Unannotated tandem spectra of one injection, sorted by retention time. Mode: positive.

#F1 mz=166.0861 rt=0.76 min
103.0525: 100 | 120.0821: 59 | 91.0516: 22 | 77.0323: 7 | 104.0558: 7 | 93.0675: 7 | 94.0631: 5 | 106.0441: 5 | 105.0481: 5 | 95.0442: 5 | 119.0697: 4 | 121.0767: 4 | 78.0392: 4 | 118.0703: 3 | 103.1262: 3

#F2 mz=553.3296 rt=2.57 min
212.1057: 100 | 229.1538: 96 | 183.1482: 57 | 325.1826: 48 | 211.1443: 39 | 230.1419: 34 | 195.0768: 33 | 308.1585: 29 | 309.1399: 28 | 343.1996: 25 | 70.0667: 25 | 167.0772: 21 | 184.1015: 19 | 553.3335: 16 | 240.1399: 14 | 533.3347: 14 | 297.1324: 14 | 267.1394: 14

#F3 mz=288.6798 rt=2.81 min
110.0709: 100 | 178.1337: 52 | 223.1533: 35 | 251.1500: 28 | 206.1305: 21 | 224.1509: 17 | 70.0649: 16 | 116.0712: 14 | 145.0797: 10 | 85.0718: 10 | 155.0891: 9 | 72.0819: 9 | 217.1413: 9 | 183.1460: 9 | 181.1100: 8 | 182.0979: 8 | 242.1398: 8 | 159.0915: 8

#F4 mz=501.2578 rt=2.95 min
230.1111: 100 | 155.0823: 45 | 337.2217: 38 | 213.0842: 32 | 261.1193: 26 | 365.2119: 24 | 70.0654: 22 | 183.1424: 18 | 233.1286: 18 | 136.0753: 16 | 342.1888: 15 | 240.1678: 13 | 476.2605: 13 | 269.1480: 13 | 229.0949: 12 | 245.1296: 12 | 137.0765: 12 | 116.0361: 11

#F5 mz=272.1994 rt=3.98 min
272.2011: 100 | 184.0744: 46 | 172.0774: 35 | 185.0796: 30 | 270.1904: 27 | 159.0654: 22 | 160.0655: 17 | 198.0885: 15 | 173.0774: 12 | 182.0545: 11 | 158.0558: 10 | 224.0993: 9 | 186.0756: 8 | 175.0620: 7 | 199.1035: 7

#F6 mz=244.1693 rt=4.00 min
244.1676: 100 | 159.0669: 42 | 184.0732: 28 | 172.0746: 24 | 185.0757: 13 | 242.1513: 12 | 206.9777: 5 | 160.0677: 5 | 175.0620: 5 | 174.0864: 4 | 145.0486: 4 | 198.1087: 4 | 162.0473: 3 | 144.0677: 3 | 153.0634: 3 | 168.0826: 3 | 147.0669: 3 | 173.0858: 2

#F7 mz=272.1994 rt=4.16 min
272.1977: 100 | 270.1852: 35 | 172.0734: 31 | 184.0743: 28 | 159.0683: 25 | 198.0881: 14 | 185.0793: 11 | 186.0804: 6 | 173.0777: 5 | 188.0676: 5 | 217.1225: 5 | 171.9726: 5 | 215.1079: 5 | 268.1867: 5 | 175.0540: 4 | 168.0746: 4 | 183.0711: 4

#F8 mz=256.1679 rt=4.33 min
159.0638: 100 | 186.0571: 95 | 175.0597: 73 | 146.0655: 72 | 184.0758: 58 | 174.0541: 55 | 147.0670: 42 | 168.0827: 26 | 118.0669: 24 | 226.1270: 24 | 155.1048: 24 | 117.0612: 22 | 176.0672: 19 | 188.0668: 19 | 128.0523: 17 | 133.0482: 17 | 172.0758: 17 | 191.7703: 15

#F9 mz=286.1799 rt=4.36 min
286.1811: 100 | 184.0754: 65 | 198.0930: 56 | 159.0644: 52 | 186.0644: 26 | 172.0753: 21 | 158.0566: 19 | 268.1670: 18 | 146.0585: 16 | 132.0450: 16 | 162.0508: 16 | 156.0851: 15 | 240.1309: 14 | 226.1242: 13 | 199.0900: 13 | 202.0826: 12 | 188.0721: 12 | 241.1385: 12

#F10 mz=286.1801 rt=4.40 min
286.1796: 100 | 198.0899: 71 | 159.0660: 60 | 185.0822: 29 | 175.0621: 26 | 184.0742: 25 | 172.0700: 24 | 199.0968: 24 | 158.0574: 16 | 162.0540: 16 | 171.0658: 13 | 260.7952: 12 | 160.0762: 11 | 146.0602: 11 | 188.0678: 11 | 226.1301: 11 | 173.0812: 10 | 284.2087: 10

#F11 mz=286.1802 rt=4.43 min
286.1804: 100 | 198.0919: 47 | 159.0667: 42 | 186.0875: 32 | 175.0611: 30 | 184.0751: 28 | 185.0825: 17 | 172.0783: 16 | 183.0684: 15 | 162.0598: 15 | 158.0652: 13 | 284.2018: 13 | 199.0988: 12 | 240.1297: 11 | 210.0984: 10 | 226.1194: 10 | 270.1840: 10 | 176.0705: 9

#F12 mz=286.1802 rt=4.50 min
286.1787: 100 | 159.0687: 56 | 198.0919: 49 | 172.0749: 35 | 184.0769: 35 | 158.0595: 21 | 183.0657: 20 | 185.0789: 19 | 162.0555: 16 | 175.0692: 15 | 226.1197: 13 | 212.1102: 10 | 240.1352: 9 | 199.0902: 9 | 173.0787: 8 | 156.0843: 6 | 186.0835: 6 | 270.1855: 6

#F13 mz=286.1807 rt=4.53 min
286.1787: 100 | 198.0896: 99 | 159.0664: 93 | 184.0761: 55 | 172.0739: 51 | 158.0571: 46 | 162.0541: 26 | 183.0667: 25 | 175.0617: 16 | 212.1110: 15 | 240.1361: 14 | 185.0801: 14 | 186.0797: 14 | 174.0614: 14 | 160.0696: 13 | 200.1035: 12 | 176.0694: 12 | 188.0665: 11

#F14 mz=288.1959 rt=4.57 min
288.1959: 100 | 159.0680: 43 | 186.0870: 30 | 175.0620: 29 | 172.0753: 27 | 286.1788: 27 | 198.0891: 18 | 184.0762: 17 | 160.0717: 11 | 158.0585: 11 | 188.0690: 9 | 146.0573: 8 | 162.0545: 8 | 174.0543: 7 | 176.0655: 7 | 185.0857: 6 | 240.1318: 6 | 199.1003: 5

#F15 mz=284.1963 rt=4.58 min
184.0736: 100 | 198.0913: 82 | 159.0667: 78 | 175.0607: 49 | 172.0724: 34 | 162.0609: 33 | 188.0665: 31 | 183.0671: 30 | 160.0702: 27 | 185.0853: 26 | 146.0659: 22 | 156.0745: 22 | 186.0549: 21 | 199.0943: 21 | 187.0592: 19 | 203.0985: 19 | 216.1368: 18 | 212.0857: 16

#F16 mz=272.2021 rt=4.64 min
272.2011: 100 | 159.0676: 43 | 270.1845: 29 | 184.0751: 21 | 172.0761: 16 | 185.0814: 10 | 186.0874: 5 | 160.0709: 5 | 168.0785: 3 | 173.0819: 3 | 158.0581: 2 | 198.0884: 2 | 175.0646: 1

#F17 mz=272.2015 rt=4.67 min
272.2010: 100 | 159.0671: 41 | 270.1853: 26 | 172.0749: 19 | 184.0745: 13 | 185.0816: 9 | 160.0689: 4 | 186.0878: 4 | 175.0620: 3 | 173.0802: 3 | 198.0883: 3 | 158.0605: 2 | 168.0764: 2 | 146.0574: 2 | 144.0695: 1 | 188.0690: 1

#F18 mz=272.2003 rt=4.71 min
272.1996: 100 | 159.0664: 48 | 270.1862: 25 | 184.0753: 25 | 185.0813: 17 | 186.0564: 11 | 172.0753: 10 | 175.0590: 7 | 160.0711: 6 | 173.0824: 5 | 188.0732: 4 | 198.0918: 3 | 168.0804: 3 | 147.0823: 3 | 266.2792: 2 | 84.9540: 2 | 214.0990: 2 | 157.0876: 2

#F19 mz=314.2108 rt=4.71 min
314.2126: 100 | 159.0642: 37 | 176.0670: 21 | 172.0728: 16 | 175.0620: 15 | 184.0702: 15 | 198.0852: 14 | 296.1881: 10 | 148.0269: 10 | 221.0942: 10 | 201.1179: 9 | 173.0849: 8 | 117.9178: 7 | 162.0412: 7 | 183.0880: 7 | 189.0611: 7 | 260.0648: 7 | 200.0850: 7

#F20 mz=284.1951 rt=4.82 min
186.0542: 100 | 175.0649: 44 | 146.0606: 41 | 184.0752: 39 | 174.0552: 36 | 159.0670: 34 | 202.0852: 34 | 158.0557: 20 | 185.0713: 19 | 198.1004: 19 | 115.0560: 17 | 197.0760: 14 | 188.0614: 14 | 132.0734: 12 | 172.0812: 12 | 200.0822: 11 | 212.0798: 11 | 227.0958: 11

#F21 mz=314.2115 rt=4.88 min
314.2095: 100 | 159.0674: 64 | 160.0753: 24 | 176.0677: 23 | 184.0750: 23 | 175.0615: 22 | 158.0591: 20 | 172.0712: 19 | 198.0894: 17 | 162.0556: 15 | 202.0860: 12 | 296.2006: 11 | 260.0576: 11 | 197.0865: 11 | 212.1139: 11 | 186.0964: 10 | 312.2251: 10 | 188.0683: 9

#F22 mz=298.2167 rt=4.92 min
298.2165: 100 | 172.0730: 55 | 159.0650: 48 | 184.0730: 36 | 296.1958: 35 | 186.0931: 29 | 211.1036: 14 | 170.0552: 10 | 240.0116: 9 | 255.9084: 9 | 175.0593: 8 | 158.8823: 8 | 197.0851: 8 | 146.0561: 8 | 145.0487: 7 | 177.0412: 7 | 69.0673: 7 | 185.0822: 7

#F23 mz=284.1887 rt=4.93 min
186.0531: 100 | 175.0648: 45 | 188.0693: 16 | 146.0547: 15 | 159.0698: 14 | 174.0562: 14 | 172.0794: 10 | 158.0582: 10 | 184.0788: 9 | 187.0721: 6 | 200.0789: 6 | 214.0898: 6 | 185.0812: 6 | 160.0817: 5 | 130.0799: 5 | 147.0670: 5 | 198.0889: 5 | 183.0709: 5

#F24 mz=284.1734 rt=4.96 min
186.0571: 100 | 175.0607: 37 | 146.0599: 26 | 202.0887: 16 | 159.0656: 15 | 130.0654: 14 | 200.0687: 13 | 184.0758: 9 | 188.0619: 8 | 185.0808: 8 | 132.0868: 8 | 133.0482: 7 | 147.0593: 7 | 158.0559: 7 | 198.0487: 7 | 170.0552: 6 | 201.0916: 5 | 178.0519: 5

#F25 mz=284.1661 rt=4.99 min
186.0558: 100 | 175.0602: 28 | 200.0688: 13 | 201.0785: 12 | 202.0913: 10 | 174.0551: 9 | 188.0724: 8 | 189.0809: 8 | 243.1227: 7 | 214.0901: 7 | 132.0430: 6 | 158.0641: 6 | 213.0840: 6 | 196.0755: 6 | 146.0640: 5 | 93.0644: 5 | 125.0980: 5 | 184.0729: 5

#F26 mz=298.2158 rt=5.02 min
298.2151: 100 | 159.0669: 35 | 185.0859: 24 | 184.0725: 24 | 172.0780: 18 | 145.0527: 9 | 173.0718: 8 | 186.0978: 6 | 210.0937: 6 | 214.0859: 6 | 198.0797: 5 | 130.0654: 5 | 228.1347: 5 | 219.1935: 5 | 199.0995: 5 | 296.1911: 4 | 183.0881: 4 | 245.1741: 4

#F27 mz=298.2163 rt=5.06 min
298.2161: 100 | 184.0757: 60 | 172.0733: 33 | 159.0661: 32 | 185.0801: 21 | 186.0859: 12 | 211.0972: 8 | 173.0872: 7 | 210.0865: 7 | 168.0852: 6 | 130.0581: 4 | 200.1032: 4 | 196.0753: 4 | 160.0656: 4 | 193.1055: 4 | 296.1966: 4 | 158.0559: 4 | 145.0488: 3

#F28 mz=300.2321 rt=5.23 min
300.2326: 100 | 298.2156: 55 | 159.0651: 32 | 184.0773: 24 | 172.0755: 24 | 173.0795: 13 | 185.0812: 11 | 186.0912: 8 | 160.0738: 6 | 168.0788: 5 | 228.1308: 2 | 145.9715: 2 | 147.0594: 2 | 198.0982: 2 | 143.0522: 2 | 192.1237: 2 | 298.3453: 2 | 158.0669: 2

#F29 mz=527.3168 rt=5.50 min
527.3122: 100 | 381.2535: 34 | 211.1303: 32 | 357.1897: 26 | 305.1382: 17 | 244.1668: 11 | 462.0939: 11 | 263.1417: 11 | 71.0465: 11 | 169.0473: 10 | 433.2766: 10 | 98.9720: 9 | 245.0571: 9 | 170.9956: 8 | 187.0507: 8 | 351.1120: 7 | 120.0802: 7 | 401.2652: 7

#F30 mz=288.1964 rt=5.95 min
288.1959: 100 | 186.0516: 24 | 286.1755: 23 | 175.0615: 18 | 188.0704: 16 | 172.0727: 14 | 189.0701: 13 | 173.0776: 11 | 176.0624: 11 | 159.0654: 10 | 202.0919: 8 | 184.0765: 7 | 200.0684: 7 | 148.0737: 5 | 214.1272: 5 | 81.0693: 5

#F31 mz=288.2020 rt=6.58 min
175.0628: 100 | 188.0732: 79 | 286.1790: 75 | 159.0672: 59 | 162.0555: 47 | 158.0525: 41 | 185.0771: 24 | 189.0700: 24 | 272.1943: 24 | 186.0650: 17 | 286.0025: 17

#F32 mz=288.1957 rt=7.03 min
175.0636: 100 | 286.1836: 69 | 186.0609: 69 | 200.0672: 37 | 270.1943: 26 | 159.0672: 26 | 130.0654: 22 | 183.0709: 18 | 160.0737: 17 | 172.0727: 17 | 176.0672: 17 | 198.0933: 15 | 146.0639: 14 | 202.0919: 14

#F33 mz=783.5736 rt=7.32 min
413.2613: 100 | 393.2921: 89 | 394.3010: 28 | 391.2799: 27 | 414.2626: 17 | 301.1427: 13 | 395.2741: 9 | 452.2273: 9 | 170.1549: 7 | 286.1712: 7 | 555.3885: 7 | 255.0525: 6 | 392.2834: 6 | 189.0174: 6 | 298.1772: 6 | 431.2758: 5 | 395.0207: 5 | 413.8428: 4

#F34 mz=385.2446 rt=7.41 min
273.1207: 100 | 160.9945: 59 | 385.2418: 52 | 102.0108: 17 | 274.1208: 14 | 275.1216: 8 | 162.9894: 7 | 161.9930: 5 | 232.0892: 4 | 250.3106: 4 | 107.0836: 3 | 111.1113: 3 | 84.9776: 3 | 383.3057: 2 | 136.1167: 2 | 118.9701: 2 | 341.3159: 2

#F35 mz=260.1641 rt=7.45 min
260.1629: 100 | 175.0574: 14 | 258.1362: 12 | 147.0671: 8 | 172.0728: 7 | 176.0588: 6 | 184.0727: 6 | 188.0723: 6

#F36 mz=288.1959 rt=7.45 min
288.1937: 100 | 286.1814: 47 | 186.0538: 24 | 175.0610: 23 | 184.0727: 16 | 162.0581: 12 | 174.0517: 12 | 159.0673: 10 | 123.0178: 10 | 203.0808: 10 | 148.0659: 9 | 198.0884: 9 | 176.0673: 8 | 177.0667: 8 | 188.0675: 8 | 226.1175: 8 | 147.0748: 7 | 172.0728: 7

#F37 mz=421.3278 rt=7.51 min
421.3252: 100 | 149.0247: 66 | 407.2939: 63 | 85.0952: 53 | 391.2800: 42 | 393.2621: 42 | 291.0116: 37 | 405.9012: 37 | 419.3345: 32 | 97.0978: 30 | 365.2358: 30 | 275.2787: 26

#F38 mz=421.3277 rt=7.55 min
421.3264: 100 | 407.2875: 54 | 266.1344: 47 | 107.0905: 46 | 349.2166: 46 | 149.0217: 40 | 288.1701: 38 | 95.0860: 34 | 117.0683: 31 | 111.1183: 30 | 185.1382: 29 | 284.9439: 29 | 147.1214: 28 | 167.0351: 28 | 301.0133: 28 | 393.2752: 28 | 418.3106: 28 | 149.1306: 26

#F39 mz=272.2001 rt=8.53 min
272.1981: 100 | 159.0661: 42 | 184.0707: 34 | 172.0755: 22 | 186.0952: 16 | 270.1840: 10 | 154.0588: 9 | 175.0538: 7 | 168.0745: 6 | 198.0977: 5

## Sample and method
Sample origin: Pseudomonas aeruginosa
Mass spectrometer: microTOF LC
Genotype: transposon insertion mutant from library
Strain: PA14
Extract: ethyl acetate/methanol
Project: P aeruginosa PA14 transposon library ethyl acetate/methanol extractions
